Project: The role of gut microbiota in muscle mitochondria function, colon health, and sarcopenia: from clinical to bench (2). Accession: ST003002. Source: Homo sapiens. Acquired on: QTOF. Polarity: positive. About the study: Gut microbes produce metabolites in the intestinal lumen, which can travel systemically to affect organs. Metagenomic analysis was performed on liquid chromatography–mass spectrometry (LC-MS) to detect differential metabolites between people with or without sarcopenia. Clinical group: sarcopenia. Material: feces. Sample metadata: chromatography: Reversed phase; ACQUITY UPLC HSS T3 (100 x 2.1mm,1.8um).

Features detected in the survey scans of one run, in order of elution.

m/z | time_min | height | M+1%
207.113 | 1.69 | 3.5e2 | -
311.162 | 1.69 | 3.4e2 | -
283.132 | 1.69 | 2.8e2 | -
240.124 | 1.69 | 5.4e2 | -
182.081 | 1.70 | 1.2e3 | -
371.117 | 1.70 | 7.9e2 | -
200.091 | 1.70 | 7.7e2 | -
326.181 | 1.70 | 7.1e2 | -
190.143 | 1.70 | 7.0e2 | -
323.160 | 1.70 | 4.9e2 | -
249.128 | 1.70 | 4.2e2 | -
94.065 | 1.70 | 4.2e2 | -
252.999 | 1.70 | 4.1e2 | -
253.154 | 1.70 | 3.8e2 | -
107.086 | 1.70 | 3.3e2 | -
276.108 | 1.70 | 3.3e2 | -
296.151 | 1.70 | 2.8e2 | -
287.110 | 1.71 | 1.8e3 | 19
87.044 | 1.71 | 1.2e3 | -
215.139 | 1.71 | 1.1e3 | -
229.038 | 1.71 | 8.6e2 | -
225.123 | 1.71 | 7.3e2 | -
267.135 | 1.71 | 6.9e2 | -
203.972 | 1.71 | 6.6e2 | -
398.228 | 1.71 | 5.6e2 | -
251.140 | 1.71 | 5.4e2 | -
249.010 | 1.71 | 5.3e2 | -
130.097 | 1.71 | 4.3e2 | -
108.997 | 1.71 | 4.2e2 | -
254.102 | 1.71 | 3.7e2 | -
305.149 | 1.71 | 3.7e2 | -
240.087 | 1.71 | 3.4e2 | -
204.123 | 1.71 | 3.2e2 | -
265.154 | 1.71 | 3.1e2 | -
227.102 | 1.72 | 1.3e3 | -
231.018 | 1.72 | 1.1e3 | -
212.023 | 1.72 | 1.1e3 | -
287.061 | 1.72 | 9.9e2 | -
262.111 | 1.72 | 9.0e2 | -
255.137 | 1.72 | 8.5e2 | -
227.995 | 1.72 | 7.2e2 | -
56.966 | 1.72 | 6.8e2 | -
115.039 | 1.72 | 4.7e2 | -
272.109 | 1.72 | 4.5e2 | -
230.223 | 1.72 | 4.3e2 | -
353.171 | 1.72 | 4.1e2 | -
325.020 | 1.72 | 4.1e2 | -
122.096 | 1.72 | 3.5e2 | -
128.107 | 1.72 | 3.3e2 | -
228.087 | 1.72 | 3.1e2 | -
210.075 | 1.73 | 9.6e2 | -
254.139 | 1.73 | 7.4e2 | -
196.045 | 1.73 | 6.7e2 | -
215.041 | 1.73 | 4.9e2 | -
435.079 | 1.73 | 4.1e2 | -
226.109 | 1.73 | 3.7e2 | -
190.124 | 1.73 | 3.6e2 | -
69.070 | 1.73 | 2.8e2 | -
85.065 | 1.73 | 2.3e2 | -
171.982 | 1.74 | 1.5e3 | -
177.013 | 1.74 | 1.1e3 | -
275.079 | 1.74 | 5.7e2 | -
243.170 | 1.74 | 5.7e2 | -
143.118 | 1.74 | 5.2e2 | -
268.965 | 1.74 | 4.5e2 | -
245.100 | 1.74 | 3.9e2 | -
319.135 | 1.74 | 3.8e2 | -
82.014 | 1.74 | 3.6e2 | -
111.044 | 1.74 | 3.5e2 | -
186.124 | 1.74 | 3.2e2 | -
155.072 | 1.74 | 3.0e2 | -
284.148 | 1.74 | 2.8e2 | -
307.167 | 1.74 | 2.8e2 | -
203.059 | 1.74 | 1.4e3 | -
213.124 | 1.74 | 1.0e3 | -
407.151 | 1.74 | 8.8e2 | -
252.087 | 1.74 | 6.3e2 | -
239.112 | 1.74 | 6.2e2 | -
185.129 | 1.74 | 6.2e2 | -
238.111 | 1.74 | 4.0e2 | -
101.060 | 1.75 | 1.0e3 | -
192.065 | 1.75 | 6.0e2 | -
152.144 | 1.75 | 4.9e2 | -
170.002 | 1.75 | 4.6e2 | -
298.101 | 1.75 | 4.0e2 | -
311.168 | 1.75 | 3.4e2 | -
228.133 | 1.75 | 3.1e2 | -
194.081 | 1.75 | 3.0e2 | -
305.183 | 1.75 | 2.9e2 | -
209.128 | 1.76 | 1.4e3 | -
214.108 | 1.76 | 1.1e3 | -
147.081 | 1.76 | 9.4e2 | -
249.132 | 1.76 | 7.8e2 | -
313.096 | 1.76 | 6.2e2 | -
321.180 | 1.76 | 5.4e2 | -
183.076 | 1.76 | 3.3e2 | -
178.086 | 1.77 | 1.4e3 | -
329.254 | 1.77 | 1.2e3 | -
329.206 | 1.77 | 9.1e2 | -
295.086 | 1.77 | 6.5e2 | -
190.107 | 1.77 | 5.8e2 | -
368.191 | 1.77 | 4.9e2 | -
256.119 | 1.77 | 4.6e2 | -
264.131 | 1.77 | 3.6e2 | -
232.058 | 1.77 | 3.6e2 | -
389.174 | 1.77 | 3.4e2 | -
271.081 | 1.78 | 4.0e2 | -
114.092 | 1.78 | 1.7e3 | -
178.073 | 1.78 | 6.2e2 | -
366.155 | 1.78 | 4.2e2 | -
262.117 | 1.78 | 3.7e2 | -
156.139 | 1.79 | 8.6e2 | -
320.160 | 1.79 | 5.8e2 | -
172.097 | 1.79 | 5.0e2 | -
336.075 | 1.79 | 4.7e2 | -
127.039 | 1.79 | 4.4e2 | -
91.055 | 1.80 | 1.7e3 | -
339.039 | 1.80 | 9.8e2 | -
210.050 | 1.80 | 8.2e2 | -
105.045 | 1.80 | 6.4e2 | -
280.026 | 1.80 | 6.2e2 | -
248.077 | 1.80 | 5.5e2 | -
148.076 | 1.80 | 3.3e2 | -
191.021 | 1.80 | 2.4e2 | -
204.033 | 1.81 | 1.4e3 | -
93.070 | 1.81 | 1.3e3 | -
175.008 | 1.81 | 9.4e2 | -
369.112 | 1.81 | 8.6e2 | -
130.087 | 1.81 | 5.2e2 | -
188.069 | 1.81 | 4.6e2 | -
119.073 | 1.81 | 4.4e2 | -
485.212 | 1.81 | 4.4e2 | -
105.071 | 1.81 | 4.1e2 | -
302.002 | 1.81 | 3.0e2 | -
270.134 | 1.81 | 2.6e2 | -
321.144 | 1.82 | 1.3e3 | -
237.123 | 1.82 | 1.2e3 | -
267.029 | 1.82 | 8.5e2 | -
286.036 | 1.82 | 4.5e2 | -
390.653 | 1.82 | 3.2e2 | -
136.039 | 1.83 | 1.7e3 | -
243.148 | 1.83 | 6.3e2 | -
263.175 | 1.83 | 4.5e2 | -
153.979 | 1.83 | 3.9e2 | -
209.093 | 1.83 | 1.5e3 | -
175.028 | 1.83 | 8.6e2 | -
213.110 | 1.83 | 8.6e2 | -
293.149 | 1.83 | 7.8e2 | -
305.149 | 1.83 | 5.9e2 | -
280.129 | 1.83 | 5.1e2 | -
269.119 | 1.83 | 4.1e2 | -
249.133 | 1.84 | 1.2e3 | -
151.090 | 1.84 | 6.5e2 | -
285.144 | 1.84 | 4.3e2 | -
295.128 | 1.84 | 3.4e2 | -
124.087 | 1.85 | 8.8e2 | -
258.217 | 1.85 | 5.5e2 | -
115.951 | 1.85 | 3.9e2 | -
165.105 | 1.85 | 3.2e2 | -
254.144 | 1.85 | 2.3e2 | -
266.119 | 1.86 | 1.5e3 | -
250.107 | 1.86 | 9.9e2 | -
70.981 | 1.86 | 9.8e2 | -
254.104 | 1.86 | 6.6e2 | -
222.115 | 1.86 | 6.0e2 | -
382.153 | 1.86 | 5.6e2 | -
110.071 | 1.86 | 5.3e2 | -
176.032 | 1.86 | 4.5e2 | -
199.107 | 1.86 | 4.4e2 | -
188.128 | 1.86 | 3.7e2 | -
211.113 | 1.86 | 3.4e2 | -
278.186 | 1.87 | 1.2e3 | -
164.997 | 1.87 | 9.8e2 | -
341.065 | 1.87 | 9.3e2 | -
197.128 | 1.87 | 6.6e2 | -
81.034 | 1.87 | 6.2e2 | -
356.030 | 1.87 | 5.7e2 | -
344.039 | 1.87 | 3.3e2 | -
194.067 | 1.88 | 1.1e3 | -
117.055 | 1.88 | 8.2e2 | -
255.123 | 1.88 | 8.1e2 | -
316.223 | 1.88 | 7.5e2 | -
110.060 | 1.88 | 4.8e2 | -
221.129 | 1.88 | 4.6e2 | -
366.155 | 1.88 | 3.8e2 | -
210.148 | 1.88 | 3.7e2 | -
238.114 | 1.88 | 3.6e2 | -
80.050 | 1.88 | 3.5e2 | -
172.097 | 1.88 | 3.1e2 | -
104.108 | 1.88 | 2.7e2 | -
209.139 | 1.88 | 1.7e3 | -
261.144 | 1.88 | 1.4e3 | -
252.018 | 1.88 | 1.0e3 | -
256.125 | 1.88 | 7.3e2 | -
139.075 | 1.88 | 6.0e2 | -
251.102 | 1.88 | 5.9e2 | -
203.058 | 1.88 | 3.8e2 | -
197.079 | 1.88 | 3.7e2 | -
331.950 | 1.88 | 3.7e2 | -
107.086 | 1.88 | 3.7e2 | -
211.095 | 1.88 | 3.6e2 | -
289.127 | 1.88 | 3.0e2 | -
227.102 | 1.89 | 1.5e3 | -
299.196 | 1.89 | 8.9e2 | -
162.092 | 1.89 | 8.7e2 | -
285.095 | 1.89 | 7.3e2 | -
209.100 | 1.89 | 6.5e2 | -
327.004 | 1.89 | 5.2e2 | -
369.115 | 1.89 | 4.9e2 | -
268.009 | 1.89 | 4.0e2 | -
231.170 | 1.89 | 3.8e2 | -
362.190 | 1.89 | 3.7e2 | -
196.095 | 1.89 | 3.4e2 | -
304.186 | 1.89 | 3.4e2 | -
243.135 | 1.90 | 1.3e3 | -
223.107 | 1.90 | 1.2e3 | -
207.149 | 1.90 | 1.0e3 | -
163.123 | 1.90 | 4.4e2 | -
139.098 | 1.90 | 3.8e2 | -
187.087 | 1.90 | 3.7e2 | -
161.011 | 1.90 | 3.3e2 | -
217.038 | 1.90 | 3.0e2 | -
183.110 | 1.91 | 1.1e3 | -
258.112 | 1.91 | 9.9e2 | -
249.127 | 1.91 | 9.4e2 | -
293.186 | 1.91 | 7.6e2 | -
108.045 | 1.91 | 5.9e2 | -
216.134 | 1.91 | 5.4e2 | -
240.131 | 1.91 | 3.9e2 | -
153.091 | 1.92 | 7.4e2 | -
363.142 | 1.92 | 5.4e2 | -
241.165 | 1.92 | 5.2e2 | -
205.097 | 1.92 | 4.7e2 | -
153.041 | 1.92 | 4.6e2 | -
98.962 | 1.92 | 4.6e2 | -
308.171 | 1.92 | 3.6e2 | -
244.117 | 1.92 | 2.9e2 | -
393.183 | 1.92 | 2.4e2 | -
266.113 | 1.93 | 1.6e3 | -
229.154 | 1.93 | 1.1e3 | -
416.211 | 1.93 | 4.2e2 | -
151.097 | 1.93 | 3.9e2 | -
281.150 | 1.93 | 9.3e2 | -
70.958 | 1.93 | 7.9e2 | -
241.105 | 1.93 | 7.5e2 | -
252.122 | 1.93 | 6.0e2 | -
290.170 | 1.93 | 5.1e2 | -
261.097 | 1.93 | 4.0e2 | -
330.136 | 1.93 | 3.4e2 | -
61.527 | 1.93 | 2.8e2 | -
255.130 | 1.94 | 9.8e2 | -
308.116 | 1.94 | 7.8e2 | -
112.953 | 1.94 | 6.0e2 | -
69.516 | 1.94 | 4.2e2 | -
227.139 | 1.94 | 3.7e2 | -
189.992 | 1.94 | 2.8e2 | -
200.035 | 1.95 | 1.1e3 | -
344.172 | 1.95 | 8.4e2 | -
160.144 | 1.95 | 7.6e2 | -
322.140 | 1.95 | 7.0e2 | -
242.112 | 1.95 | 6.8e2 | -
137.060 | 1.95 | 4.3e2 | -
179.107 | 1.95 | 3.8e2 | -
337.142 | 1.95 | 3.6e2 | -
191.022 | 1.95 | 3.3e2 | -
181.086 | 1.95 | 3.0e2 | -
122.057 | 1.96 | 1.5e3 | -
151.061 | 1.96 | 1.3e3 | -
198.044 | 1.96 | 9.4e2 | -
282.191 | 1.96 | 5.6e2 | -
390.652 | 1.96 | 5.4e2 | -
258.076 | 1.96 | 5.0e2 | -
128.951 | 1.96 | 3.7e2 | -
365.206 | 1.96 | 3.7e2 | -
82.065 | 1.96 | 3.5e2 | -
188.070 | 1.96 | 3.2e2 | -
141.006 | 1.96 | 3.2e2 | -
343.269 | 1.96 | 2.8e2 | -
247.180 | 1.97 | 7.8e2 | -
274.176 | 1.97 | 5.9e2 | -
285.053 | 1.97 | 3.4e2 | -
240.128 | 1.97 | 3.1e2 | -
247.119 | 1.98 | 1.5e3 | -
341.179 | 1.98 | 5.5e2 | -
143.117 | 1.98 | 5.2e2 | -
317.181 | 1.98 | 4.6e2 | -
219.113 | 1.98 | 4.2e2 | -
123.044 | 1.98 | 4.2e2 | -
142.954 | 1.98 | 3.8e2 | -
260.160 | 1.98 | 1.3e3 | -
209.135 | 1.98 | 5.4e2 | -
171.113 | 1.98 | 4.2e2 | -
284.158 | 1.98 | 4.1e2 | -
112.991 | 1.98 | 4.0e2 | -
339.155 | 1.98 | 3.7e2 | -
253.118 | 1.98 | 3.7e2 | -
330.155 | 1.98 | 3.5e2 | -
332.149 | 1.99 | 1.2e3 | 29
140.071 | 1.99 | 6.5e2 | -
237.999 | 1.99 | 6.4e2 | -
220.099 | 1.99 | 4.2e2 | -
234.130 | 1.99 | 3.9e2 | -
171.981 | 1.99 | 3.1e2 | -
355.145 | 1.99 | 2.6e2 | -
260.092 | 2.00 | 1.1e3 | -
208.133 | 2.00 | 1.1e3 | -
279.134 | 2.00 | 9.5e2 | -
98.060 | 2.00 | 7.9e2 | -
158.081 | 2.00 | 6.4e2 | -
282.142 | 2.00 | 5.2e2 | -
199.107 | 2.00 | 5.2e2 | -
253.153 | 2.00 | 4.8e2 | -
111.044 | 2.00 | 4.6e2 | -
451.178 | 2.00 | 3.8e2 | -
295.127 | 2.00 | 3.0e2 | -
236.093 | 2.00 | 2.8e2 | -
221.092 | 2.00 | 2.8e2 | -
159.032 | 2.00 | 2.6e2 | -
448.204 | 2.01 | 9.8e2 | -
214.053 | 2.01 | 7.2e2 | -
119.016 | 2.01 | 6.5e2 | -
168.066 | 2.01 | 6.4e2 | -
232.118 | 2.01 | 6.1e2 | -
180.063 | 2.01 | 5.8e2 | -
209.092 | 2.01 | 5.1e2 | -
312.154 | 2.01 | 4.7e2 | -
274.108 | 2.01 | 4.6e2 | -
115.952 | 2.01 | 3.6e2 | -
87.044 | 2.01 | 3.3e2 | -
127.956 | 2.01 | 2.6e2 | -
83.050 | 2.01 | 2.6e2 | -
86.061 | 2.02 | 7.8e2 | -
212.023 | 2.02 | 6.3e2 | -
223.144 | 2.02 | 6.1e2 | -
289.121 | 2.02 | 4.4e2 | -
118.086 | 2.02 | 4.3e2 | -
249.084 | 2.02 | 3.7e2 | -
210.160 | 2.02 | 3.3e2 | -
199.977 | 2.02 | 3.3e2 | -
89.059 | 2.02 | 3.2e2 | -
136.076 | 2.02 | 2.9e2 | -
245.982 | 2.03 | 1.2e3 | -
224.128 | 2.03 | 1.0e3 | -
190.050 | 2.03 | 7.2e2 | -
177.013 | 2.03 | 6.8e2 | -
142.086 | 2.03 | 6.7e2 | -
303.038 | 2.03 | 5.6e2 | -
229.038 | 2.03 | 5.4e2 | -
152.985 | 2.03 | 4.8e2 | -
207.113 | 2.03 | 4.7e2 | -
247.056 | 2.03 | 3.5e2 | -
227.996 | 2.03 | 3.4e2 | -
169.061 | 2.03 | 2.6e2 | -
393.201 | 2.03 | 9.0e2 | -
186.123 | 2.03 | 8.9e2 | -
124.991 | 2.03 | 6.0e2 | -
238.165 | 2.03 | 4.3e2 | -
96.044 | 2.03 | 3.8e2 | -
342.189 | 2.03 | 2.4e2 | -
401.189 | 2.04 | 1.3e3 | -
185.117 | 2.04 | 1.2e3 | -
222.075 | 2.04 | 7.0e2 | -
390.106 | 2.04 | 5.9e2 | -
236.073 | 2.04 | 5.7e2 | -
200.092 | 2.04 | 4.5e2 | -
78.023 | 2.04 | 3.9e2 | -
262.108 | 2.04 | 3.8e2 | -
322.136 | 2.04 | 3.1e2 | -
307.201 | 2.05 | 1.0e3 | -
129.537 | 2.05 | 8.7e2 | -
477.175 | 2.05 | 8.2e2 | -
333.050 | 2.05 | 7.0e2 | -
235.107 | 2.05 | 6.3e2 | -
256.202 | 2.05 | 5.0e2 | -
111.526 | 2.05 | 4.4e2 | -
128.002 | 2.05 | 4.1e2 | -
261.144 | 2.05 | 4.1e2 | -
332.181 | 2.05 | 3.9e2 | -
262.068 | 2.05 | 3.6e2 | -
267.169 | 2.05 | 3.5e2 | -
359.265 | 2.05 | 2.7e2 | -
286.142 | 2.05 | 2.7e2 | -
184.097 | 2.06 | 1.5e3 | -
146.060 | 2.06 | 9.6e2 | -
239.090 | 2.06 | 6.4e2 | -
276.134 | 2.06 | 5.4e2 | -
264.082 | 2.06 | 4.4e2 | -
281.152 | 2.06 | 4.2e2 | -
124.077 | 2.06 | 3.9e2 | -
167.106 | 2.06 | 3.8e2 | -
111.080 | 2.06 | 3.8e2 | -
70.029 | 2.06 | 3.6e2 | -
269.160 | 2.07 | 1.1e3 | -
299.169 | 2.07 | 5.0e2 | -
317.154 | 2.07 | 4.9e2 | -
72.045 | 2.07 | 3.4e2 | -
224.091 | 2.07 | 2.6e2 | -
144.102 | 2.08 | 1.3e3 | -
316.154 | 2.08 | 1.1e3 | -
126.091 | 2.08 | 6.8e2 | -
